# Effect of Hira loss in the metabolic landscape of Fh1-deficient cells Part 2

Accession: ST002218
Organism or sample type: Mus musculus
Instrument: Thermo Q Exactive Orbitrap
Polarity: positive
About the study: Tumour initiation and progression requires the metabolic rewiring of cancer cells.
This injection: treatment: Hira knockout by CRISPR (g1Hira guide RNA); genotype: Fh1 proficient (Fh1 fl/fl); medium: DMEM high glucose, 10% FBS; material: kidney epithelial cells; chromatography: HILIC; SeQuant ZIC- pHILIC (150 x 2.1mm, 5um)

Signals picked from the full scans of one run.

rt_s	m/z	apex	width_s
494	147.022	2.6e5	15
494	183.086	1.5e5	15
494	139.050	1.3e5	57
494	145.097	1.0e5	69
494	370.233	9.6e4	53
495	166.053	1.1e6	8
495	88.076	6.5e5	5
495	98.984	6.1e5	14
495	416.156	4.2e5	23
495	150.058	1.1e5	60
495	183.044	1.0e5	18
495	450.233	1.0e5	19
496	257.149	4.3e5	88
496	206.072	2.4e5	20
496	369.152	1.3e5	19
497	118.086	6.3e5	33
497	86.060	5.5e5	24
497	212.103	4.0e5	29
499	127.087	1.9e5	73
499	156.102	1.8e5	26
499	225.123	1.1e5	31
500	377.141	1.4e5	18
500	130.159	1.2e5	44
500	760.583	1.0e5	31
500	264.124	1.0e5	31
501	136.062	4.0e5	50
501	131.081	3.1e5	19
501	130.086	3.0e5	34
501	230.113	2.5e5	20
501	188.035	2.5e5	14
501	401.247	1.7e5	73
501	183.102	1.3e5	58
502	141.113	6.2e5	33
502	276.196	5.1e5	64
502	163.054	1.1e5	67
502	252.180	9.8e4	11
502	164.136	9.8e4	66
504	149.027	2.0e5	10
504	112.076	1.5e5	28
504	249.108	1.4e5	15
